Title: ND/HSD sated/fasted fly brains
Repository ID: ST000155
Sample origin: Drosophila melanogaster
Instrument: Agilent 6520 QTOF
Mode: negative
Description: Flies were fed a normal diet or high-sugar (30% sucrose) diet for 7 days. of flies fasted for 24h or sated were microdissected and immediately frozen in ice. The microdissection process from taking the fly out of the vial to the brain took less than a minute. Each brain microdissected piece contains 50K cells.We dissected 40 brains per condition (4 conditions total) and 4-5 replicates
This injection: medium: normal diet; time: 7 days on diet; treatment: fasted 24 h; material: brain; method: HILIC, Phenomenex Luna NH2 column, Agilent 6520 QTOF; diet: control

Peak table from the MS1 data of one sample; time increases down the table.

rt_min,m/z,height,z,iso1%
16.29,171.138,7.7e2,-,-
16.29,190.898,7.2e2,-,-
16.36,1034.989,9.6e2,-,-
16.37,258.921,2.1e3,-,-
16.37,121.028,9.3e2,-,-
16.39,996.011,1.8e3,1,30
16.41,294.886,8.7e2,-,-
16.44,156.945,1.9e3,-,-
16.44,214.912,1.4e3,-,-
16.44,269.066,1.1e3,-,-
16.47,270.881,1.7e3,-,-
16.49,248.871,1.3e3,-,-
16.49,968.002,8.9e2,-,-
16.49,194.901,7.0e2,-,-
16.51,192.902,2.1e3,-,-
16.52,173.104,1.7e3,-,-
16.52,194.939,1.5e3,-,-
16.54,236.863,1.3e3,-,-
16.54,312.901,7.2e2,-,-
16.54,156.984,6.9e2,-,-
16.56,230.859,8.0e2,-,-
16.56,186.972,7.6e2,-,-
16.56,335.906,6.8e2,-,-
16.59,293.888,9.5e2,-,-
16.59,270.932,7.9e2,-,-
16.61,208.935,1.6e3,-,-
16.62,132.031,1.4e3,-,-
16.71,150.939,1.3e3,-,-
16.72,196.906,1.1e3,-,-
16.72,337.898,8.0e2,-,-
16.74,143.107,8.7e2,-,-
16.74,274.879,8.6e2,-,-
16.77,412.820,7.6e2,-,-
16.77,335.898,6.7e2,-,-
16.77,194.902,6.6e2,-,-
16.79,294.888,1.3e3,-,-
16.81,156.947,1.7e3,-,-
16.82,248.870,1.1e3,-,-
16.82,366.887,1.1e3,-,-
16.82,247.042,9.4e2,-,-
16.82,168.042,8.9e2,-,-
16.82,257.923,7.2e2,-,-
16.84,176.043,9.6e2,-,-
16.86,192.955,7.2e2,-,-
16.86,165.017,6.7e2,-,-
16.87,253.022,7.6e2,-,-
16.87,182.058,7.3e2,-,-
16.89,983.998,9.9e2,-,-
16.89,137.936,8.7e2,-,-
16.89,96.970,7.6e2,-,-
16.91,242.081,7.4e2,-,-
16.91,208.072,6.7e2,-,-
16.92,217.082,1.5e3,-,-
16.92,204.912,9.2e2,-,-
16.94,807.987,8.6e2,-,-
16.97,188.904,1.3e3,-,-
16.97,287.912,9.6e2,-,-
16.97,152.931,8.0e2,-,-
16.97,212.912,8.0e2,-,-
16.97,176.980,7.0e2,-,-
16.99,171.139,8.2e2,-,-
17.04,128.035,9.2e2,-,-
17.06,312.060,1.5e3,-,-
17.06,352.854,1.4e3,-,-
17.06,122.972,6.7e2,-,-
17.11,296.085,8.6e2,-,-
17.14,236.863,7.0e2,-,-
17.16,196.909,1.2e3,-,-
17.16,983.991,1.1e3,-,-
17.16,311.901,9.0e2,-,-
17.16,257.927,7.4e2,-,-
17.22,312.902,9.2e2,-,-
17.24,325.016,9.1e2,-,-
17.24,141.017,8.8e2,-,-
17.24,807.993,7.8e2,-,-
17.24,249.026,6.8e2,-,-
17.27,143.108,8.7e2,-,-
17.27,186.973,7.2e2,-,-
17.31,188.903,9.4e2,-,-
17.32,248.974,1.3e3,-,-
17.32,152.933,7.1e2,-,-
17.34,311.904,9.1e2,-,-
17.37,335.906,6.9e2,-,-
17.39,156.946,1.8e3,-,-
17.41,156.944,1.8e3,-,-
17.42,283.263,6.9e2,-,-
17.46,247.041,9.7e2,-,-
17.47,140.937,6.8e2,-,-
17.47,338.898,6.8e2,-,-
17.49,171.138,8.1e2,-,-
17.52,274.881,1.5e3,-,-
17.54,260.917,6.7e2,-,-
17.56,1034.991,8.7e2,-,-
17.56,968.002,8.2e2,-,-
17.57,338.892,1.0e3,-,-
17.59,354.851,6.7e2,-,-
17.64,248.972,1.3e3,-,-
17.64,412.823,9.8e2,-,-
17.66,518.844,7.0e2,-,-
17.69,173.100,9.5e2,-,-
17.71,294.889,1.9e3,-,-
17.71,270.882,1.6e3,-,-
17.71,346.877,7.8e2,-,-
17.72,258.038,1.6e3,-,-
17.72,956.980,1.1e3,-,-
17.72,134.973,1.1e3,-,-
17.72,188.903,8.1e2,-,-
17.74,114.927,1.2e3,-,-
17.74,289.908,7.0e2,-,-
17.76,440.872,9.3e2,-,-
17.76,398.861,7.7e2,-,-
17.77,268.901,7.9e2,-,-
17.79,983.999,1.0e3,-,-
17.82,248.973,1.5e3,-,-
17.82,289.906,7.0e2,-,-
17.82,137.936,6.9e2,-,-
17.84,312.900,1.3e3,-,-
17.84,255.233,1.2e3,-,-
17.84,444.863,8.2e2,-,-
17.86,239.018,1.8e3,-,-
17.87,490.797,7.2e2,-,-
17.89,398.866,7.6e2,-,-
17.91,116.962,2.0e3,-,-
17.91,371.868,1.0e3,-,-
17.91,176.044,8.4e2,-,-
17.92,141.017,9.3e2,-,-
17.92,176.047,8.4e2,-,-
17.92,165.020,7.2e2,-,-
17.92,120.013,6.9e2,-,-
17.94,1000.924,1.8e3,-,-
17.94,442.867,1.4e3,1,33
17.94,270.883,1.3e3,-,-
17.94,150.937,1.2e3,-,-
17.94,270.930,7.0e2,-,-
17.96,968.000,1.2e3,-,-
17.99,283.264,8.3e2,-,-
17.99,289.910,7.7e2,-,-
18.01,442.867,1.5e3,-,-
18.02,287.911,1.8e3,-,-
18.02,196.905,1.5e3,-,-
18.02,176.929,8.3e2,-,-
18.04,194.939,1.4e3,-,-
18.04,365.888,1.2e3,-,-
18.04,475.836,8.4e2,-,-
18.04,346.876,7.0e2,-,-
18.06,311.901,1.4e3,-,-
18.06,490.802,8.7e2,-,-
18.06,173.108,7.0e2,-,-
18.07,214.914,2.0e3,-,-
18.07,233.047,8.6e2,-,-
18.07,152.931,8.2e2,-,-
18.07,290.907,7.3e2,-,-
18.14,255.234,1.2e3,-,-
18.17,208.069,7.5e2,-,-
18.19,268.901,7.0e2,-,-
18.21,289.907,1.0e3,-,-
18.24,209.934,7.5e2,-,-
18.24,198.955,6.8e2,-,-
18.26,274.881,2.0e3,-,-
18.29,535.809,8.9e2,-,-
18.32,1030.013,1.2e3,-,-
18.36,457.834,7.2e2,-,-
18.39,353.857,7.8e2,-,-
18.39,176.048,7.3e2,-,-
18.41,173.078,6.9e2,-,-
18.46,272.089,1.1e3,-,-
18.47,248.971,1.7e3,-,-
18.49,439.877,7.5e2,-,-
18.49,304.064,7.1e2,-,-
18.51,321.088,1.4e3,-,-
18.51,259.921,1.1e3,-,-
18.51,173.110,8.2e2,-,-
18.52,186.973,7.8e2,-,-
18.57,270.884,9.1e2,-,-
18.59,198.954,7.1e2,-,-
18.66,490.801,9.9e2,-,-
18.66,283.265,8.5e2,-,-
18.67,312.904,1.8e3,1,25
18.67,440.873,1.6e3,-,-
18.67,430.835,1.4e3,-,-
18.67,255.232,1.3e3,-,-
18.67,311.905,1.1e3,-,-
18.67,579.811,9.8e2,-,-
18.67,134.974,7.3e2,-,-
18.69,338.896,2.0e3,-,-
18.69,296.039,1.5e3,-,-
18.69,257.927,8.6e2,-,-
18.69,354.856,8.5e2,-,-
18.69,372.867,8.5e2,-,-
18.71,578.817,1.9e3,-,-
18.71,594.776,1.3e3,-,-
18.71,656.792,1.1e3,-,-
18.71,413.863,8.8e2,-,-
18.71,380.904,7.8e2,-,-
18.71,455.834,7.5e2,-,-
18.72,552.817,1.6e3,-,-
18.72,533.812,1.3e3,-,-
18.72,257.924,1.2e3,-,-
18.72,500.837,1.2e3,-,-
18.72,519.847,8.8e2,-,-
18.72,580.816,8.3e2,-,-
18.72,338.061,7.4e2,-,-
18.74,473.845,2.1e3,-,-
18.74,376.136,1.5e3,-,-
18.74,333.020,1.4e3,-,-
18.74,638.782,9.6e2,-,-
18.74,577.820,9.1e2,-,-
18.74,517.851,8.8e2,-,-
18.74,239.035,8.0e2,-,-
18.74,439.872,7.5e2,-,-
18.74,283.025,7.3e2,-,-
18.74,461.191,7.2e2,-,-
18.76,164.012,2.1e3,-,-
18.76,366.986,1.4e3,-,-
18.76,579.817,1.0e3,-,-
18.76,313.055,9.1e2,-,-
18.76,318.887,9.0e2,-,-
18.76,311.018,8.8e2,-,-
18.76,612.784,7.7e2,-,-
18.76,260.918,7.7e2,-,-
18.77,143.107,8.0e2,-,-
18.79,194.935,1.7e3,-,-
18.79,691.977,1.2e3,-,-
18.79,983.993,1.0e3,-,-
18.81,503.962,1.3e3,-,-
18.81,150.935,1.1e3,-,-
18.81,128.035,1.0e3,-,-
18.81,144.066,9.6e2,-,-
18.82,189.058,1.1e3,-,-
18.84,305.078,9.5e2,-,-
18.84,807.990,7.4e2,-,-
18.84,365.986,7.4e2,-,-
18.86,59.015,1.6e3,-,-
18.86,504.073,8.1e2,-,-
18.87,58.031,9.1e2,-,-
18.87,374.003,8.7e2,-,-
18.89,112.040,1.9e3,-,-
18.89,171.139,9.5e2,-,-
18.91,387.041,1.1e3,-,-
18.91,98.953,9.4e2,-,-
18.91,70.031,8.9e2,-,-
18.91,355.993,6.9e2,-,-
18.91,175.164,6.7e2,-,-
18.92,966.999,2.1e3,-,-
18.92,71.015,1.9e3,-,-
18.92,369.986,1.2e3,-,-
18.99,397.874,9.2e2,-,-
19.01,194.950,2.1e3,-,-
19.01,440.881,1.0e3,-,-
19.01,518.859,8.2e2,-,-
19.04,358.893,6.9e2,-,-
19.06,319.993,7.4e2,-,-
19.06,380.922,7.0e2,-,-
19.07,396.969,1.6e3,-,-
19.07,314.973,1.1e3,-,-
19.07,242.019,6.6e2,-,-
19.09,337.915,2.0e3,-,-
19.09,317.997,1.6e3,-,-
19.09,398.880,1.2e3,-,-
19.09,578.830,1.1e3,-,-
19.09,552.831,7.3e2,-,-
19.11,440.888,1.3e3,-,-
19.11,518.866,1.1e3,-,-
19.11,430.980,1.0e3,-,-
19.11,538.965,7.1e2,-,-
19.12,267.060,1.5e3,-,-
19.12,370.879,1.4e3,-,-
19.12,272.900,1.4e3,-,-
19.12,166.039,8.7e2,-,-
19.14,384.981,1.5e3,-,-
19.14,506.967,1.4e3,-,-
19.14,594.968,1.3e3,-,-
19.14,534.821,1.2e3,-,-
19.14,447.004,9.6e2,-,-
19.14,420.004,7.3e2,-,-
19.14,654.938,7.0e2,-,-
19.14,505.970,6.8e2,-,-
19.16,351.016,1.8e3,-,-
19.16,480.973,1.8e3,-,-
19.16,422.996,1.5e3,-,-
19.16,524.977,1.4e3,-,-
19.16,347.011,1.4e3,-,-
19.16,269.022,9.4e2,-,-
19.16,488.962,9.2e2,-,-
19.16,553.081,8.7e2,-,-
19.16,369.021,8.6e2,-,-
19.17,558.948,1.1e3,-,-
19.17,427.994,1.1e3,-,-
19.17,344.026,1.0e3,-,-
19.17,311.914,7.7e2,-,-
19.19,398.872,1.4e3,-,-
19.19,132.945,1.2e3,-,-
19.19,356.251,1.2e3,-,-
19.19,214.924,1.0e3,-,-
19.19,500.847,9.7e2,1,45
19.19,188.066,8.0e2,-,-
19.21,329.033,1.6e3,-,-
19.21,306.084,1.3e3,-,-
19.21,192.912,9.6e2,-,-
19.21,577.951,7.2e2,-,-
19.22,210.927,1.7e3,-,-
19.22,137.939,8.6e2,-,-
19.22,318.894,8.1e2,-,-
19.22,439.884,7.2e2,-,-
19.22,517.861,7.2e2,-,-
19.24,578.819,1.6e3,-,-
19.24,122.039,1.4e3,-,-
19.24,656.789,6.9e2,-,-
19.24,442.870,6.8e2,-,-
19.24,114.024,6.8e2,-,-
19.26,274.888,2.0e3,-,-
19.26,398.863,1.9e3,1,21
19.26,518.852,1.6e3,1,40
19.26,312.906,1.3e3,-,-
19.26,473.857,9.6e2,-,-
19.26,152.934,8.4e2,-,-
19.26,408.873,7.8e2,-,-
19.26,302.539,7.8e2,-,-
19.26,314.901,7.6e2,-,-
19.26,499.842,7.3e2,-,-
19.26,371.873,6.7e2,-,-
19.26,457.836,6.6e2,-,-
19.26,98.956,6.6e2,-,-
19.27,272.885,1.1e3,-,-
19.27,500.839,9.6e2,-,-
19.27,490.804,8.2e2,-,-
19.27,173.078,8.2e2,-,-
19.27,334.866,8.1e2,-,-
19.27,439.874,7.9e2,-,-
19.27,504.856,7.9e2,-,-
19.27,138.941,7.5e2,-,-
19.29,352.859,2.0e3,-,-
19.29,412.827,1.6e3,-,-
19.29,294.890,1.5e3,-,-
19.29,254.913,9.1e2,-,-
19.29,628.059,8.8e2,-,-
19.29,354.861,6.9e2,-,-
19.31,233.925,2.0e3,-,-
19.31,440.874,1.9e3,-,-
19.31,426.081,1.1e3,-,-
19.31,176.047,1.0e3,-,-
19.31,691.977,9.3e2,-,-
19.31,176.930,9.1e2,-,-
19.31,338.966,7.5e2,-,-
19.31,254.956,6.8e2,-,-
19.32,208.936,1.9e3,-,-
19.32,456.834,1.7e3,-,-
19.32,956.975,1.2e3,-,-
19.32,255.233,1.1e3,-,-
19.32,367.926,8.4e2,-,-
19.32,522.874,7.9e2,-,-
19.34,287.952,1.6e3,-,-
19.34,289.950,1.5e3,-,-
19.34,98.953,9.0e2,-,-
19.34,134.972,7.6e2,-,-
19.36,444.905,2.1e3,1,29
19.36,210.922,1.8e3,-,-
19.36,257.925,1.3e3,-,-
19.36,340.930,8.6e2,-,-
19.36,522.884,7.2e2,-,-
19.37,116.963,2.0e3,-,-
19.37,414.879,1.6e3,-,-
19.37,259.920,1.1e3,-,-
19.37,365.930,1.0e3,-,-
19.37,214.914,9.7e2,-,-
19.37,176.984,8.3e2,-,-
19.37,435.084,7.4e2,-,-
19.39,395.869,2.1e3,-,-
19.39,338.897,1.9e3,-,-
19.39,274.883,1.4e3,1,27
19.39,587.030,1.2e3,-,-
19.39,312.902,1.1e3,-,-
19.39,983.997,9.2e2,-,-
19.39,270.935,8.4e2,-,-
19.39,517.851,8.1e2,-,-
19.39,186.976,7.9e2,-,-
19.39,1034.995,7.7e2,-,-
19.39,418.904,7.6e2,-,-
19.41,132.937,1.4e3,-,-
19.41,318.888,9.5e2,-,-
19.42,412.307,1.7e3,1,35
19.42,414.871,1.6e3,-,-
19.42,208.933,1.5e3,-,-
19.42,473.847,1.2e3,-,-
19.42,192.904,1.2e3,-,-
19.42,176.045,9.3e2,-,-
19.42,196.905,8.3e2,-,-
19.42,577.820,7.0e2,-,-
19.44,306.078,1.6e3,-,-
19.44,594.777,7.2e2,-,-
19.44,403.148,7.0e2,-,-
19.44,552.817,6.9e2,-,-
19.46,156.947,2.1e3,-,-
19.46,210.919,1.8e3,-,-
19.46,784.148,1.8e3,1,37
19.46,208.069,7.3e2,-,-
19.47,664.116,8.7e2,-,-
19.47,137.936,6.7e2,-,-
19.49,595.001,1.8e3,-,-
19.49,597.998,1.8e3,-,-
